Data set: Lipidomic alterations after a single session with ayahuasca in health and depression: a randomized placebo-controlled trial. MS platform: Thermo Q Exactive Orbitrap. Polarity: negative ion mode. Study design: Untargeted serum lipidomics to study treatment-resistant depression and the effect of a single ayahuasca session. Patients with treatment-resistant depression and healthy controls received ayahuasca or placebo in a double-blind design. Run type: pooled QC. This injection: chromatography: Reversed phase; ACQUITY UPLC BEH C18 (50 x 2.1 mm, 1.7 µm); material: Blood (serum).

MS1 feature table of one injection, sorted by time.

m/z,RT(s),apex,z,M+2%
371.2079,507,1.7e5,-,-
378.0588,507,1.5e5,-,-
112.0016,507,1.4e5,-,-
280.9741,507,1.4e5,-,-
408.2866,507,1.3e5,-,-
122.0329,507,1.0e5,-,-
137.0274,508,4.0e5,-,-
319.0338,508,2.1e5,-,-
371.1701,508,1.6e5,-,-
229.1080,508,1.5e5,-,-
466.5767,508,1.4e5,-,-
355.2856,508,1.3e5,-,-
131.0712,508,1.3e5,-,-
341.1957,508,1.1e5,-,-
479.2242,509,3.1e5,-,-
217.0137,509,3.0e5,-,-
463.3283,509,2.4e5,-,-
660.5533,509,2.0e5,-,-
466.0414,509,1.8e5,-,-
360.9769,509,1.6e5,-,-
178.0953,509,1.5e5,-,-
173.0455,509,1.0e5,-,-
127.0400,509,8.8e4,-,-
465.0324,510,3.3e5,-,-
331.1397,510,1.8e5,-,-
141.0617,510,1.7e5,-,-
173.1183,510,1.7e5,-,-
318.9951,510,1.7e5,-,-
301.1654,510,1.5e5,-,-
470.3096,510,1.5e5,-,-
333.1554,510,1.2e5,-,-
271.1189,510,1.9e5,-,-
116.0799,510,1.2e5,-,-
466.3372,511,3.6e5,-,-
605.2504,511,2.3e5,-,-
267.2329,511,2.1e5,-,-
913.5567,511,1.9e5,-,-
203.9907,511,1.8e5,-,-
438.2776,511,1.6e5,-,-
846.6203,511,1.6e5,-,-
203.0293,511,1.4e5,-,-
548.2967,511,1.4e5,-,-
549.2950,511,1.4e5,-,-
264.9461,511,1.4e5,-,-
642.2636,511,1.2e5,-,-
171.0200,511,9.2e4,-,-
515.2811,512,2.4e5,-,-
446.2605,512,1.5e5,-,-
565.2671,512,1.5e5,-,-
203.9827,512,1.4e5,-,-
197.9631,512,1.4e5,-,-
345.1555,513,1.6e5,-,-
269.0131,513,1.1e5,-,-
389.1819,513,1.1e5,-,-
485.3066,513,2.0e5,-,-
407.2942,513,1.9e5,-,-
194.9885,513,1.8e5,-,-
411.3484,513,1.8e5,-,-
227.1654,513,1.8e5,-,-
315.1450,513,1.7e5,-,-
259.1187,514,1.6e5,-,-
389.2891,514,1.4e5,-,-
517.2801,514,1.2e5,-,-
141.0541,514,9.4e4,-,-
217.0134,515,3.4e5,-,-
329.1605,515,1.9e5,-,-
366.2707,515,1.7e5,-,-
545.0153,515,1.4e5,-,-
392.9050,515,1.4e5,-,-
305.1606,515,1.3e5,-,-
122.0329,515,1.1e5,-,-
487.2897,515,2.9e5,-,-
663.5289,515,2.0e5,-,-
203.0293,515,1.8e5,-,-
543.3203,515,1.8e5,-,-
336.9643,515,1.8e5,-,-
845.6114,515,1.8e5,-,-
393.1711,515,1.5e5,-,-
376.2966,515,1.5e5,-,-
156.0050,515,1.5e5,-,-
300.2623,515,1.3e5,-,-
229.0449,515,1.2e5,-,-
313.2389,515,8.6e4,-,-
687.5720,516,3.1e5,-,-
157.0505,516,1.7e5,-,-
479.3060,516,1.3e5,-,-
257.2396,516,1.3e5,-,-
393.2675,516,1.2e5,-,-
418.3252,516,1.2e5,-,-
297.2799,517,3.5e5,-,-
441.0176,517,2.1e5,-,-
448.9965,517,2.0e5,-,-
509.3339,517,1.6e5,-,-
593.5152,517,1.5e5,-,-
200.9452,517,1.4e5,-,-
217.0133,518,3.5e5,-,-
637.3059,518,1.9e5,-,-
431.2277,518,1.5e5,-,-
517.3012,518,1.5e5,-,-
433.3166,518,1.3e5,-,-
183.0330,518,1.3e5,-,-
337.2360,518,4.1e5,-,-
659.5497,518,3.6e5,-,-
141.0113,518,3.3e5,-,-
423.3841,518,3.0e5,-,-
621.2077,518,2.5e5,-,-
466.3538,518,2.5e5,-,-
466.0416,518,2.1e5,-,-
532.2861,518,2.1e5,-,-
694.2479,518,2.0e5,-,-
159.9756,518,1.9e5,-,-
140.9723,518,1.9e5,-,-
412.9510,518,1.6e5,-,-
495.4421,518,1.5e5,-,-
173.0818,518,1.5e5,-,-
356.9646,518,1.4e5,-,-
125.0971,518,1.4e5,-,-
201.0767,518,1.3e5,-,-
405.2131,518,1.3e5,-,-
309.1718,518,1.1e5,-,-
202.0295,519,3.5e5,-,-
242.1760,519,2.7e5,-,-
625.2866,519,2.2e5,-,-
180.0665,519,2.1e5,-,-
671.2957,519,1.9e5,-,-
840.5760,519,1.8e5,-,-
270.2522,519,1.8e5,-,-
549.2950,519,1.5e5,-,-
197.3093,519,1.0e5,-,-
542.3002,520,3.4e5,-,-
284.0304,520,1.9e5,-,-
633.4942,520,1.9e5,-,-
429.2118,520,1.8e5,-,-
403.1970,520,1.9e5,-,-
196.9942,520,1.8e5,-,-
203.9826,520,1.5e5,-,-
227.0925,520,1.5e5,-,-
387.0258,521,3.5e5,-,-
551.3429,521,1.5e5,-,-
465.1953,522,1.5e5,-,-
255.1238,522,1.5e5,-,-
454.2917,523,4.4e5,-,-
417.3407,523,3.3e5,-,-
283.1914,523,1.8e5,-,-
619.3246,523,1.5e5,-,-
299.1497,523,1.5e5,-,-
264.9459,523,1.4e5,-,-
141.0093,523,1.3e5,-,-
327.2537,523,1.2e5,-,-
204.0262,523,9.3e4,-,-
548.3142,523,2.4e5,-,-
449.0987,523,2.2e5,-,-
211.1339,523,2.1e5,-,-
285.2071,523,1.9e5,-,-
660.5537,523,1.9e5,-,-
853.5350,523,1.6e5,-,-
301.0107,523,1.6e5,-,-
287.0447,523,1.5e5,-,-
245.1031,523,1.5e5,-,-
664.3219,523,1.4e5,-,-
448.2913,523,1.3e5,-,-
465.5669,524,4.4e5,-,-
137.0274,524,4.3e5,-,-
480.3251,524,3.9e5,-,-
484.2643,524,3.8e5,-,-
465.3611,524,3.6e5,-,-
200.1737,524,2.1e5,-,-
282.2522,524,2.1e5,-,-
839.5750,524,1.9e5,-,-
643.3566,524,1.7e5,-,-
529.2691,524,1.6e5,-,-
256.9459,524,1.5e5,-,-
438.2780,524,1.4e5,-,-
243.1601,524,1.3e5,-,-
269.2121,525,3.1e5,-,-
691.5607,525,3.0e5,-,-
466.2652,525,2.5e5,-,-
647.5113,525,2.0e5,-,-
445.2431,525,1.7e5,-,-
592.3206,525,1.7e5,-,-
545.2279,525,1.6e5,-,-
301.1293,525,1.4e5,-,-
331.1768,525,1.1e5,-,-
372.3038,526,2.7e5,-,-
731.4773,526,2.6e5,-,-
463.3279,526,2.5e5,-,-
377.0034,526,2.1e5,-,-
199.1339,526,1.9e5,-,-
257.1030,526,1.4e5,-,-
234.1577,526,2.1e5,-,-
239.1288,526,2.0e5,-,-
168.0196,526,2.0e5,-,-
300.0810,526,1.9e5,-,-
588.3068,526,1.6e5,-,-
229.1443,526,1.5e5,-,-
228.2049,527,2.4e5,-,-
434.8601,527,2.3e5,-,-
776.6150,527,2.2e5,-,-
298.1564,527,1.9e5,-,-
510.3534,527,1.6e5,-,-
315.1814,527,1.5e5,-,-
517.2659,528,2.9e5,-,-
412.8957,528,2.8e5,-,-
194.9885,528,1.4e5,-,-
547.2958,528,4.2e5,-,-
156.9984,528,1.9e5,-,-
629.3021,528,1.9e5,-,-
300.2624,528,1.8e5,-,-
356.9647,528,1.5e5,-,-
274.9619,528,1.5e5,-,-
299.1862,528,1.4e5,-,-
269.0131,528,1.4e5,-,-
255.1238,528,1.4e5,-,-
525.3093,529,3.0e5,-,-
887.5556,529,2.5e5,-,-
479.3060,529,2.3e5,-,-
495.3177,529,2.2e5,-,-
336.9099,529,2.0e5,-,-
216.9178,529,1.9e5,-,-
663.5283,529,1.6e5,-,-
336.9642,529,1.6e5,-,-
200.9451,529,1.5e5,-,-
378.0587,529,1.4e5,-,-
173.0455,529,1.2e5,-,-
581.3433,529,1.1e5,-,-
545.2840,530,3.5e5,-,-
544.2313,530,2.9e5,-,-
625.2867,530,2.2e5,-,-
621.2619,530,2.0e5,-,-
213.0153,530,2.0e5,-,-
429.2119,530,1.9e5,-,-
561.3257,530,1.7e5,-,-
301.0773,530,1.3e5,-,-
357.1918,531,2.0e5,-,-
681.3021,531,1.8e5,-,-
465.3611,531,4.1e5,-,-
604.2523,531,3.8e5,-,-
694.2474,531,2.7e5,-,-
370.8689,531,1.8e5,-,-
529.2689,531,1.5e5,-,-
548.2975,532,2.7e5,-,-
549.2952,532,2.3e5,-,-
442.9795,532,2.0e5,-,-
640.2649,532,1.9e5,-,-
126.9050,532,1.6e5,-,-
125.0971,532,1.5e5,-,-
360.0167,532,1.5e5,-,-
127.0399,532,1.2e5,-,-
217.0124,533,3.8e5,-,-
325.3112,533,3.6e5,-,-
778.5874,533,2.0e5,-,-
228.0453,533,2.0e5,-,-
211.1340,533,2.0e5,-,-
203.0293,533,1.9e5,-,-
485.2135,533,1.8e5,-,-
257.1395,533,1.7e5,-,-
603.3062,533,2.4e5,-,-
717.4621,533,2.1e5,-,-
457.9980,533,2.0e5,-,-
217.1079,533,1.9e5,-,-
433.3165,534,1.5e5,-,-
509.3585,535,3.7e5,-,-
460.3304,535,2.2e5,-,-
314.9801,535,2.1e5,-,-
597.2180,535,1.9e5,-,-
183.0329,535,1.5e5,-,-
301.0107,535,1.4e5,-,-
275.1502,535,9.3e4,-,-
202.0293,536,3.1e5,-,-
248.0800,536,2.5e5,-,-
387.2743,536,1.9e5,-,-
853.5368,536,1.2e5,-,-
302.9990,536,2.6e5,-,-
319.0335,536,2.6e5,-,-
241.1446,536,1.9e5,-,-
364.9856,536,1.8e5,-,-
545.0142,536,1.7e5,-,-
217.0878,536,1.7e5,-,-
203.9826,536,1.7e5,-,-
215.1289,536,1.2e5,-,-
141.0110,537,3.0e5,-,-
913.5562,537,2.4e5,-,-
264.9463,537,2.0e5,-,-
375.1662,537,1.6e5,-,-
227.1288,537,1.6e5,-,-
496.3407,537,1.5e5,-,-
358.9455,537,1.5e5,-,-
171.0199,537,1.3e5,-,-
367.3581,538,2.8e5,-,-
390.9142,538,2.2e5,-,-
125.0971,538,1.8e5,-,-
366.2707,538,1.6e5,-,-
418.9138,538,1.5e5,-,-
519.3488,539,2.8e5,-,-
411.3482,539,2.0e5,-,-
245.9969,539,1.8e5,-,-
361.1865,539,1.4e5,-,-
315.1811,539,1.1e5,-,-
431.2276,539,1.9e5,-,-
112.0015,539,1.5e5,-,-
403.2332,539,1.3e5,-,-
465.0314,540,3.2e5,-,-
663.5284,540,1.9e5,-,-
224.9929,540,1.8e5,-,-
434.8608,540,1.7e5,-,-
116.0799,540,1.6e5,-,-
535.3858,540,1.6e5,-,-
558.3019,540,1.5e5,-,-
761.5972,540,1.4e5,-,-
508.4808,541,3.1e5,-,-
239.1289,541,1.8e5,-,-
116.2039,541,1.7e5,-,-
345.2283,541,1.7e5,-,-
209.0671,541,9.9e4,-,-
547.2962,541,4.3e5,-,-
531.2849,541,4.3e5,-,-
731.4770,541,2.4e5,-,-
370.8689,541,2.2e5,-,-
853.5345,541,2.0e5,-,-
141.0613,541,1.9e5,-,-
255.1240,541,1.7e5,-,-
425.3642,541,1.7e5,-,-
299.1496,541,1.6e5,-,-
301.1294,541,1.6e5,-,-
331.1762,541,1.5e5,-,-
466.4332,541,1.4e5,-,-
693.2468,542,4.0e5,-,-
545.2837,542,3.5e5,1,-
521.2776,542,2.9e5,-,-
116.3283,542,2.8e5,-,-
517.3016,542,2.7e5,-,-
510.3539,542,2.5e5,-,-
476.9850,542,2.2e5,-,-
285.2707,542,2.1e5,-,-
271.1188,542,2.1e5,-,-
116.5792,542,1.9e5,-,-
794.5707,542,1.8e5,-,-
605.2510,542,1.7e5,-,-
204.0264,542,1.7e5,-,-
695.2471,542,1.6e5,-,-
378.0587,542,1.3e5,-,-
141.0111,543,3.1e5,-,-
548.3144,543,3.0e5,-,-
621.2985,543,2.7e5,-,-
637.3055,543,2.6e5,-,-
629.3392,543,2.4e5,-,-
693.3015,543,2.3e5,-,-
565.2672,543,2.1e5,-,-
545.2278,543,2.0e5,-,-
686.5681,543,1.8e5,-,-
100.9336,543,1.7e5,-,-
255.9488,543,1.7e5,-,-
301.1655,543,1.7e5,-,-
354.0143,543,1.3e5,-,-
241.1806,543,1.2e5,-,-
126.9050,544,1.9e5,-,-
389.1817,544,1.9e5,-,-
217.1079,544,1.8e5,-,-
345.1553,544,1.7e5,-,-
300.2626,544,1.7e5,-,-
470.3097,544,1.7e5,-,-
176.9810,544,1.4e5,-,-
563.2751,544,3.5e5,-,-
532.2864,544,2.0e5,-,-
248.0799,544,1.6e5,-,-
123.9019,544,1.5e5,-,-
551.3430,544,1.5e5,-,-
289.1291,544,1.4e5,-,-
582.3760,545,2.6e5,-,-
200.1736,545,2.0e5,-,-
466.3537,545,2.0e5,-,-
137.0245,545,1.9e5,-,-
112.9823,545,1.6e5,-,-
162.0195,545,1.1e5,-,-
595.2759,546,4.2e5,-,-
446.2608,546,2.1e5,-,-
801.2615,546,2.0e5,-,-
377.0037,546,1.9e5,-,-
243.1601,546,1.4e5,-,-
276.9313,546,1.3e5,-,-
664.3208,546,2.9e5,-,-
461.2400,546,1.6e5,-,-
687.3087,546,1.5e5,-,-
116.4532,546,1.4e5,-,-
264.9462,546,1.4e5,-,-
227.0922,546,1.3e5,-,-
328.9585,546,1.1e5,-,-
209.0044,547,1.7e5,-,-
390.9145,547,1.6e5,-,-
132.8678,548,1.8e5,-,-
643.3556,548,1.7e5,-,-
415.1978,548,1.5e5,-,-
647.5103,548,1.5e5,-,-
134.8650,548,1.4e5,-,-
717.4607,549,1.9e5,-,-
259.1551,549,1.5e5,-,-
392.9049,549,1.4e5,-,-
371.2077,549,1.3e5,-,-
137.0274,549,4.0e5,-,-
640.2657,549,2.7e5,-,-
